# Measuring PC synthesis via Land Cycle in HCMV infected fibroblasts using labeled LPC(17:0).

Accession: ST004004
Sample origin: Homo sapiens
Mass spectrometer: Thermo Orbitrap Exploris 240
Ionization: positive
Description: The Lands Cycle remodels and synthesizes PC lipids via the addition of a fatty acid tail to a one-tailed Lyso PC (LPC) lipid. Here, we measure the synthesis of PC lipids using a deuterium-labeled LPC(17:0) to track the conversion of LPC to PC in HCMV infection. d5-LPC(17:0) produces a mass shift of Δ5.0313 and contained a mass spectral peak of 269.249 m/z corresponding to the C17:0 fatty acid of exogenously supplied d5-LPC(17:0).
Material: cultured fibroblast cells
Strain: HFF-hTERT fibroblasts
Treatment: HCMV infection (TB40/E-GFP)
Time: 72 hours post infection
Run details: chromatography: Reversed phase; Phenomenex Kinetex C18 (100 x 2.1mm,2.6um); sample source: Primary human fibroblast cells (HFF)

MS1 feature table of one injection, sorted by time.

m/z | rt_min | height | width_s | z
1474.0848 | 7.12 | 5.4e5 | 7 | 1
492.4261 | 7.12 | 5.3e5 | 7 | -
604.5372 | 7.12 | 4.9e5 | 5 | -
610.5403 | 7.12 | 4.6e5 | 13 | 1
542.4487 | 7.12 | 3.7e5 | 12 | -
339.2894 | 7.12 | 2.2e5 | 10 | -
575.5032 | 7.13 | 9.5e5 | 7 | -
551.5032 | 7.13 | 5.6e5 | 9 | -
1259.7963 | 7.13 | 5.5e5 | 5 | 1
639.5750 | 7.13 | 4.8e5 | 9 | -
503.4310 | 7.13 | 3.4e5 | 6 | -
679.5106 | 7.13 | 3.0e5 | 3 | -
838.5590 | 7.14 | 9.2e5 | 16 | 1
599.5035 | 7.14 | 7.0e5 | 5 | -
561.4815 | 7.14 | 3.8e5 | 20 | -
790.5499 | 7.14 | 3.6e5 | 4 | -
807.6554 | 7.14 | 3.2e5 | 17 | -
915.5916 | 7.14 | 3.1e5 | 2 | -
602.5244 | 7.14 | 2.5e5 | 4 | -
805.5544 | 7.15 | 6.4e5 | 7 | -
1498.0826 | 7.15 | 5.9e5 | 5 | -
1516.1316 | 7.15 | 5.4e5 | 8 | -
597.5086 | 7.15 | 5.1e5 | 27 | -
668.5829 | 7.15 | 3.4e5 | 10 | -
964.6864 | 7.15 | 3.0e5 | 13 | -
762.5807 | 7.16 | 1.0e6 | 9 | -
1280.8571 | 7.16 | 9.9e5 | 4 | 1
554.5144 | 7.16 | 5.8e5 | 3 | -
781.6397 | 7.16 | 2.9e5 | 15 | -
786.6225 | 7.16 | 2.8e5 | 7 | -
849.5422 | 7.16 | 2.7e5 | 5 | -
744.4942 | 7.17 | 7.8e5 | 4 | 1
524.5035 | 7.17 | 5.0e5 | 5 | -
551.6317 | 7.17 | 4.0e5 | 7 | -
698.2544 | 7.17 | 3.5e5 | 2 | -
419.3158 | 7.17 | 2.7e5 | 20 | -
752.5652 | 7.18 | 9.7e5 | 8 | -
506.4931 | 7.18 | 8.5e5 | 4 | 1
685.4353 | 7.18 | 7.8e5 | 17 | -
1517.1364 | 7.18 | 6.6e5 | 9 | -
842.6253 | 7.18 | 3.2e5 | 4 | -
772.6285 | 7.18 | 1.9e5 | 5 | -
523.4719 | 7.18 | 1.9e5 | 5 | -
794.6503 | 7.18 | 1.7e5 | 4 | -
550.6283 | 7.19 | 6.5e5 | 16 | -
710.5132 | 7.19 | 4.7e5 | 5 | -
714.5427 | 7.19 | 4.0e5 | 7 | -
854.5674 | 7.19 | 3.0e5 | 8 | -
631.5655 | 7.20 | 8.3e5 | 7 | 1
641.5467 | 7.20 | 6.7e5 | 20 | -
848.5389 | 7.20 | 6.6e5 | 6 | -
913.5766 | 7.20 | 6.3e5 | 7 | 1
736.5429 | 7.20 | 6.1e5 | 10 | 1
794.5921 | 7.20 | 5.9e5 | 3 | -
767.5782 | 7.20 | 5.7e5 | 9 | -
781.0527 | 7.20 | 3.9e5 | 6 | -
700.5728 | 7.20 | 3.6e5 | 18 | -
399.1778 | 7.20 | 3.5e5 | 15 | -
1288.8240 | 7.20 | 2.8e5 | 5 | -
939.8229 | 7.20 | 2.6e5 | 7 | -
518.4492 | 7.20 | 2.4e5 | 18 | -
872.7314 | 7.20 | 2.1e5 | 6 | -
509.5037 | 7.20 | 2.1e5 | 4 | -
891.5960 | 7.21 | 7.7e5 | 5 | 1
967.6320 | 7.21 | 7.4e5 | 9 | -
812.5184 | 7.21 | 5.7e5 | 4 | -
478.3163 | 7.21 | 3.9e5 | 12 | -
1357.8327 | 7.22 | 5.5e5 | 6 | 1
821.5885 | 7.22 | 3.3e5 | 11 | -
683.4891 | 7.22 | 3.1e5 | 3 | -
1156.9802 | 7.22 | 2.6e5 | 5 | -
778.6898 | 7.22 | 2.3e5 | 15 | -
761.7109 | 7.22 | 2.3e5 | 7 | -
610.6244 | 7.22 | 2.0e5 | 5 | -
540.5347 | 7.23 | 6.2e5 | 8 | -
1335.8520 | 7.23 | 4.7e5 | 6 | 1
1126.9436 | 7.23 | 4.3e5 | 29 | 1
763.5605 | 7.23 | 3.0e5 | 5 | -
506.4416 | 7.23 | 2.6e5 | 15 | -
749.7136 | 7.23 | 2.5e5 | 13 | -
1504.1351 | 7.23 | 2.5e5 | 4 | -
687.2026 | 7.23 | 2.5e5 | 9 | -
565.4345 | 7.23 | 2.5e5 | 13 | -
664.4808 | 7.23 | 2.1e5 | 4 | -
1073.3085 | 7.24 | 5.3e5 | 12 | -
968.6371 | 7.24 | 4.3e5 | 8 | -
441.2249 | 7.24 | 2.7e5 | 15 | -
1161.9358 | 7.24 | 2.7e5 | 12 | -
730.5705 | 7.24 | 2.6e5 | 6 | -
668.6940 | 7.24 | 2.2e5 | 11 | -
830.5673 | 7.25 | 9.3e5 | 10 | -
726.5049 | 7.25 | 3.7e5 | 7 | -
1532.0762 | 7.25 | 2.9e5 | 7 | 1
1524.1013 | 7.25 | 2.7e5 | 4 | 1
761.2195 | 7.25 | 2.4e5 | 9 | -
634.5770 | 7.25 | 1.9e5 | 4 | -
1072.3074 | 7.26 | 4.7e5 | 8 | -
1556.0842 | 7.26 | 4.1e5 | 5 | 1
771.5120 | 7.26 | 3.1e5 | 4 | -
541.5379 | 7.26 | 2.8e5 | 6 | -
281.0512 | 7.26 | 2.3e5 | 5 | -
684.5906 | 7.26 | 2.3e5 | 13 | -
1074.3072 | 7.27 | 3.8e5 | 20 | -
1289.8418 | 7.27 | 2.7e5 | 6 | -
1080.7417 | 7.27 | 2.2e5 | 4 | -
753.5884 | 7.28 | 8.9e5 | 7 | 1
698.5127 | 7.28 | 7.0e5 | 5 | 1
696.4941 | 7.28 | 5.7e5 | 7 | -
780.6353 | 7.28 | 5.6e5 | 4 | -
299.0617 | 7.28 | 4.9e5 | 5 | -
686.6198 | 7.28 | 3.6e5 | 13 | -
810.5014 | 7.28 | 3.3e5 | 5 | -
415.0366 | 7.28 | 2.8e5 | 2 | -
620.4940 | 7.29 | 1.0e6 | 18 | -
1159.9288 | 7.29 | 7.2e5 | 13 | 1
585.4835 | 7.29 | 5.0e5 | 16 | -
736.6080 | 7.29 | 2.6e5 | 5 | -
750.5845 | 7.30 | 7.0e5 | 5 | 1
831.5700 | 7.30 | 5.0e5 | 10 | -
1266.8481 | 7.30 | 3.3e5 | 5 | -
730.5729 | 7.30 | 2.5e5 | 7 | -
235.1692 | 7.30 | 2.5e5 | 16 | -
371.3064 | 7.30 | 2.2e5 | 7 | -
728.6037 | 7.31 | 1.0e6 | 5 | 1
380.3525 | 7.31 | 3.4e5 | 9 | -
617.5133 | 7.31 | 3.0e5 | 9 | -
285.2981 | 7.31 | 3.0e5 | 21 | -
710.5928 | 7.31 | 2.8e5 | 4 | -
1187.9597 | 7.32 | 7.7e5 | 9 | -
1154.9739 | 7.32 | 7.0e5 | 19 | -
776.6764 | 7.32 | 5.9e5 | 13 | -
1220.9189 | 7.32 | 5.1e5 | 13 | -
707.4910 | 7.32 | 4.2e5 | 15 | -
736.5273 | 7.32 | 3.6e5 | 4 | -
209.1173 | 7.32 | 3.4e5 | 16 | -
810.5270 | 7.32 | 2.8e5 | 5 | -
1581.1065 | 7.32 | 2.6e5 | 5 | -
1156.9815 | 7.32 | 2.1e5 | 7 | -
821.6704 | 7.32 | 1.9e5 | 7 | -
1251.8296 | 7.33 | 7.3e5 | 5 | 1
840.5744 | 7.33 | 6.8e5 | 16 | -
834.5258 | 7.33 | 5.6e5 | 7 | 1
696.6497 | 7.33 | 4.8e5 | 18 | -
752.5194 | 7.33 | 4.8e5 | 6 | 1
1131.8990 | 7.33 | 4.4e5 | 13 | -
714.6510 | 7.33 | 3.2e5 | 10 | -
602.5247 | 7.33 | 3.0e5 | 11 | -
542.4491 | 7.33 | 3.0e5 | 5 | -
828.5098 | 7.33 | 2.9e5 | 4 | -
697.4973 | 7.33 | 2.7e5 | 7 | -
818.6501 | 7.33 | 2.5e5 | 14 | -
1133.9061 | 7.33 | 1.7e5 | 6 | -
692.5226 | 7.34 | 8.8e5 | 5 | 1
1215.9922 | 7.34 | 6.6e5 | 8 | -
1106.7564 | 7.34 | 5.1e5 | 7 | 1
484.4148 | 7.34 | 4.2e5 | 4 | -
1128.7378 | 7.34 | 3.3e5 | 5 | 1
862.5557 | 7.34 | 3.2e5 | 9 | -
1103.8679 | 7.34 | 2.5e5 | 5 | -
625.2372 | 7.34 | 1.7e5 | 6 | -
1221.9230 | 7.35 | 5.8e5 | 12 | 1
820.5844 | 7.35 | 4.9e5 | 7 | -
858.6008 | 7.35 | 4.0e5 | 7 | -
635.4649 | 7.35 | 3.7e5 | 16 | -
701.6392 | 7.35 | 3.3e5 | 15 | -
1185.0120 | 7.35 | 3.1e5 | 13 | -
556.5294 | 7.35 | 3.0e5 | 3 | -
653.6746 | 7.35 | 2.6e5 | 6 | -
737.7139 | 7.35 | 1.8e5 | 5 | -
1188.9637 | 7.36 | 7.3e5 | 10 | 1
1155.9777 | 7.36 | 6.0e5 | 16 | -
778.5373 | 7.36 | 5.7e5 | 7 | 1
607.4335 | 7.36 | 3.6e5 | 16 | -
891.6798 | 7.36 | 3.5e5 | 9 | 1
856.5840 | 7.36 | 3.3e5 | 6 | -
621.4968 | 7.36 | 2.9e5 | 16 | -
1218.0000 | 7.36 | 2.6e5 | 9 | -
502.2928 | 7.36 | 1.6e5 | 5 | -
841.5777 | 7.37 | 4.0e5 | 9 | -
658.5880 | 7.37 | 3.9e5 | 12 | -
824.5388 | 7.37 | 3.7e5 | 4 | -
1244.0240 | 7.37 | 3.7e5 | 6 | 1
697.6534 | 7.37 | 3.2e5 | 15 | -
844.6664 | 7.37 | 2.7e5 | 13 | -
751.5368 | 7.38 | 4.7e5 | 3 | -
669.5789 | 7.38 | 4.4e5 | 10 | -
1277.8461 | 7.38 | 3.3e5 | 2 | 1
702.5866 | 7.38 | 1.6e5 | 4 | -
1184.0085 | 7.39 | 7.6e5 | 10 | -
723.6517 | 7.39 | 5.9e5 | 13 | -
418.2589 | 7.39 | 4.5e5 | 40 | -
1482.0862 | 7.39 | 2.9e5 | 4 | -
1307.0205 | 7.40 | 3.0e5 | 7 | -
741.5610 | 7.40 | 2.1e5 | 5 | -
757.6211 | 7.41 | 9.6e5 | 8 | -
613.5150 | 7.41 | 7.0e5 | 18 | -
436.2692 | 7.41 | 6.4e5 | 30 | -
1473.0507 | 7.41 | 5.2e5 | 3 | -
837.6103 | 7.41 | 3.3e5 | 7 | -
502.4980 | 7.42 | 6.7e5 | 5 | 1
